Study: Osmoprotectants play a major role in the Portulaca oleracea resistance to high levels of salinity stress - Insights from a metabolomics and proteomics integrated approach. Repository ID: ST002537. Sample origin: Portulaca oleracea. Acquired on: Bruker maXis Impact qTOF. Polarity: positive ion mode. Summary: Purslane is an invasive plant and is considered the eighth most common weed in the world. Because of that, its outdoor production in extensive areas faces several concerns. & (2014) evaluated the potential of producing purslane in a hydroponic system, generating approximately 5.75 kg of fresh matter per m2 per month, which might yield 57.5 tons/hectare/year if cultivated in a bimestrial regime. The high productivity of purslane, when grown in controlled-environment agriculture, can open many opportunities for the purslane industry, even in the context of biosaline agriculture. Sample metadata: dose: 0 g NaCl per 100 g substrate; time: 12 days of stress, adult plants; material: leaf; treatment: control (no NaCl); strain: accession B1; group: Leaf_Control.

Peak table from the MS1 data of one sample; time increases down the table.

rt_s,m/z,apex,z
519,758.550,8.6e2,-
519,785.662,1.4e3,-
519,896.641,1.2e3,-
520,568.428,1.3e3,-
520,875.301,1.2e3,-
520,836.611,9.4e2,-
520,664.465,9.2e2,-
521,780.556,9.8e2,-
521,569.430,1.3e3,-
521,430.912,1.2e3,-
521,954.683,1.0e3,-
521,817.260,9.0e2,-
521,436.277,9.0e2,-
521,299.258,8.1e2,-
522,1042.249,8.4e2,-
522,804.594,1.7e3,-
522,325.201,1.2e3,-
523,505.853,1.1e3,-
523,482.405,1.1e3,-
523,406.328,9.7e2,-
523,1041.745,8.2e2,-
524,438.378,9.9e2,-
524,778.232,1.4e3,-
524,868.121,9.9e2,-
524,790.616,9.7e2,-
524,925.660,9.6e2,-
525,371.101,9.3e2,-
525,1012.723,8.6e2,-
525,983.701,8.3e2,-
525,360.323,9.0e2,-
526,368.425,8.4e2,-
526,649.612,8.2e2,-
527,1042.248,7.9e2,-
527,648.607,1.3e3,-
527,653.562,1.3e3,-
527,345.137,8.6e2,-
527,662.148,8.4e2,-
527,894.316,8.1e2,-
528,955.183,8.2e2,-
528,758.220,8.0e2,-
529,388.254,1.1e3,-
529,315.156,1.1e3,-
529,299.258,7.9e2,-
530,822.583,1.0e3,-
530,344.228,9.4e2,-
530,558.248,7.8e2,-
530,838.597,9.5e2,-
530,299.162,7.9e2,-
531,345.134,1.2e3,-
531,780.556,1.0e3,-
531,817.264,1.0e3,-
531,868.121,8.1e2,-
532,835.941,9.3e2,-
532,855.955,8.4e2,-
532,984.205,7.9e2,-
533,297.242,1.1e3,-
533,495.831,9.9e2,-
533,700.505,8.8e2,-
533,569.430,1.2e3,-
533,367.113,8.9e2,-
533,623.031,8.6e2,-
533,781.059,8.3e2,-
534,766.624,1.2e3,-
534,482.403,7.8e2,-
534,486.306,8.8e2,-
535,836.273,1.1e3,-
535,700.842,1.1e3,-
535,549.409,8.1e2,-
535,433.330,7.8e2,-
536,751.535,1.0e3,-
536,894.315,8.7e2,-
536,875.618,1.6e3,-
536,874.968,9.3e2,-
536,835.935,9.0e2,-
537,859.642,1.2e3,-
537,550.627,1.0e3,-
537,765.620,1.5e3,-
537,299.258,1.1e3,-
538,336.929,9.6e2,-
538,722.515,8.6e2,2
538,681.159,1.2e3,-
538,762.599,1.0e3,-
538,661.812,9.1e2,-
539,758.551,1.0e3,-
539,897.141,9.1e2,-
539,860.645,7.9e2,-
540,362.865,1.3e3,-
540,360.324,1.0e3,-
540,983.702,9.6e2,-
540,913.664,8.3e2,3
540,867.619,1.2e3,-
540,876.620,1.1e3,-
540,777.897,8.7e2,-
540,549.409,7.9e2,-
540,739.870,7.9e2,-
541,424.896,1.2e3,-
541,955.183,1.0e3,-
541,926.161,7.9e2,-
541,393.296,1.2e3,-
541,809.578,9.3e2,-
542,1029.743,1.2e3,-
542,764.632,8.4e2,-
542,896.712,1.1e3,-
542,379.014,1.0e3,-
542,406.329,8.2e2,-
542,832.238,7.9e2,-
543,720.189,1.2e3,-
543,438.379,1.0e3,-
543,623.031,9.6e2,-
543,664.464,8.7e2,-
543,359.316,7.9e2,-
543,766.626,1.2e3,-
544,959.960,1.0e3,-
544,388.253,9.9e2,-
544,855.620,9.3e2,-
545,436.277,1.3e3,-
545,353.266,1.0e3,-
545,299.161,8.1e2,-
545,739.202,9.0e2,-
545,550.628,8.7e2,-
545,371.101,7.8e2,-
546,367.113,8.6e2,-
547,610.525,1.0e3,-
547,290.182,8.9e2,-
547,300.895,1.1e3,-
547,430.912,1.1e3,-
547,855.958,8.0e2,-
548,344.227,1.2e3,-
548,925.661,9.2e2,-
549,719.857,8.8e2,-
550,324.152,1.1e3,-
550,1013.224,9.4e2,-
550,720.525,8.6e2,-
550,913.663,9.1e2,-
550,810.078,8.5e2,-
550,308.195,8.4e2,-
550,553.561,7.8e2,-
551,764.630,9.2e2,-
551,347.366,8.6e2,-
551,822.620,8.1e2,-
551,325.201,1.1e3,-
551,778.564,7.9e2,-
551,777.900,7.8e2,-
552,758.220,9.6e2,-
552,654.333,8.8e2,-
552,299.261,8.0e2,-
552,749.613,1.5e3,-
552,315.156,1.3e3,-
552,884.709,1.3e3,-
552,838.596,9.1e2,-
552,830.664,7.9e2,-
553,306.894,1.0e3,-
553,762.598,9.0e2,-
553,984.205,8.2e2,-
553,739.201,7.9e2,-
554,836.272,1.0e3,-
554,752.037,8.4e2,-
555,397.271,1.1e3,-
555,868.118,1.0e3,-
555,438.378,9.3e2,-
555,359.316,9.4e2,-
555,526.431,9.2e2,-
555,760.220,8.5e2,-
556,360.323,8.8e2,-
556,751.534,8.2e2,-
556,894.314,8.4e2,-
557,758.549,8.0e2,-
557,719.852,9.5e2,-
558,1041.743,8.0e2,2
558,926.162,1.1e3,-
558,345.135,1.0e3,-
559,816.926,1.1e3,-
559,310.201,9.6e2,-
559,362.865,9.4e2,-
560,1050.818,9.8e2,-
560,300.895,9.8e2,-
561,789.606,1.7e3,-
561,297.245,8.8e2,-
561,785.652,7.9e2,-
561,835.936,7.8e2,-
561,867.618,9.9e2,-
561,300.930,8.2e2,-
562,897.141,9.7e2,-
562,913.662,8.6e2,-
562,345.131,1.2e3,-
563,777.896,1.1e3,-
563,360.322,8.2e2,-
563,367.113,8.0e2,-
563,780.555,1.0e3,-
563,486.306,9.6e2,-
563,664.461,9.5e2,-
563,1013.226,7.7e2,-
564,739.202,1.1e3,3
564,623.031,1.0e3,-
564,549.406,9.8e2,-
565,424.896,1.1e3,-
565,495.833,8.5e2,-
565,751.534,8.1e2,-
566,482.404,9.4e2,-
566,522.596,7.9e2,-
